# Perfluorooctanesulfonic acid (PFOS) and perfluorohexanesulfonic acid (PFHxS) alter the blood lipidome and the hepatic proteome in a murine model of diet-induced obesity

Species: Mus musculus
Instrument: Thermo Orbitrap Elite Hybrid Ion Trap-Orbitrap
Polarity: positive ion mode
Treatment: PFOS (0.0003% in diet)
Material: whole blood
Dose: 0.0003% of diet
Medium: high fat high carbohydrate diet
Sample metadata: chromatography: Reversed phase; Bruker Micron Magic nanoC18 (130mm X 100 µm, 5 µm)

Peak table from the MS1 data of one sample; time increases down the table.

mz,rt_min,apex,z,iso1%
1149.324,41.61,1.2e3,-,-
911.236,41.61,1.2e3,1,69
355.398,41.61,1.2e3,-,-
355.612,41.61,1.2e3,-,-
453.218,41.61,1.2e3,-,-
531.101,41.61,1.1e3,-,-
1118.284,41.61,1.1e3,-,-
928.266,41.61,1.1e3,-,-
492.034,41.61,1.1e3,-,-
537.148,41.61,1.1e3,-,-
442.011,41.61,1.1e3,-,-
839.174,41.61,1.0e3,-,-
460.987,41.61,1.0e3,-,-
369.337,41.61,1.0e3,-,-
582.102,41.61,9.8e2,-,-
471.097,41.61,9.8e2,-,-
1294.363,41.61,9.5e2,-,-
876.179,41.61,9.5e2,-,-
771.077,41.61,9.2e2,-,-
403.018,41.61,8.8e2,-,-
854.247,41.61,8.7e2,-,-
635.128,41.69,7.5e3,1,44
517.370,41.69,1.3e3,-,-
730.470,41.69,1.1e3,-,-
581.241,41.74,1.9e4,1,26
525.179,41.74,1.2e4,1,23
385.292,41.74,2.3e3,-,-
473.343,41.74,2.1e3,-,-
355.339,41.74,1.5e3,-,-
355.503,41.74,1.5e3,-,-
419.038,41.79,1.3e3,-,-
354.703,41.79,1.2e3,-,-
593.596,41.81,3.0e3,-,-
439.203,41.81,1.4e3,-,-
354.698,41.81,1.2e3,-,-
610.985,41.81,1.0e3,-,-
626.038,41.81,9.8e2,-,-
355.416,41.81,9.1e2,-,-
531.386,41.81,8.7e2,-,-
429.373,41.85,1.1e3,-,-
354.568,41.85,9.0e2,-,-
354.790,41.89,1.5e3,-,-
354.641,41.89,1.4e3,-,-
355.548,41.89,1.3e3,-,-
354.616,41.89,1.3e3,-,-
354.608,41.89,1.3e3,-,-
355.356,41.89,1.3e3,-,-
399.309,41.89,1.2e3,-,-
354.750,41.89,1.2e3,-,-
369.085,41.94,3.8e3,1,22
411.173,41.94,2.3e3,-,-
361.060,41.94,1.6e3,-,-
354.765,41.94,9.6e2,-,-
354.718,41.97,2.0e3,-,-
355.351,41.97,1.3e3,-,-
355.498,41.97,1.2e3,-,-
354.729,41.97,1.1e3,-,-
469.313,41.99,1.8e4,1,22
354.667,41.99,1.4e3,-,-
355.461,41.99,1.3e3,-,-
355.393,41.99,1.2e3,-,-
355.607,41.99,1.1e3,-,-
354.620,42.04,1.5e3,-,-
355.429,42.04,1.3e3,-,-
470.081,42.04,9.8e2,-,-
355.620,42.04,9.0e2,-,-
640.631,42.09,4.2e3,-,-
354.652,42.09,2.0e3,-,-
457.083,42.09,1.9e3,-,-
462.948,42.09,1.9e3,-,-
355.388,42.09,1.6e3,-,-
457.349,42.09,1.5e3,-,-
355.421,42.09,1.4e3,-,-
354.346,42.09,1.4e3,3,88
501.375,42.09,1.3e3,-,-
355.482,42.09,1.3e3,-,-
354.646,42.09,1.2e3,-,-
355.324,42.09,1.2e3,-,-
545.401,42.09,1.2e3,-,-
355.373,42.09,1.2e3,-,-
405.961,42.09,1.1e3,-,-
354.752,42.09,1.1e3,-,-
559.381,42.09,9.6e2,-,-
355.578,42.09,9.4e2,-,-
354.688,42.09,8.7e2,-,-
754.501,42.20,1.6e3,-,-
354.593,42.20,1.4e3,-,-
354.602,42.20,1.3e3,-,-
688.431,42.20,1.2e3,-,-
543.300,42.20,1.0e3,-,-
425.288,42.24,1.5e4,1,21
374.102,42.24,3.3e3,-,-
643.401,42.24,1.8e3,-,-
354.734,42.24,1.7e3,-,-
355.404,42.24,1.4e3,-,-
354.705,42.24,1.2e3,-,-
354.624,42.24,1.1e3,-,-
355.433,42.24,1.0e3,-,-
770.525,42.24,9.2e2,-,-
467.373,42.24,8.9e2,-,-
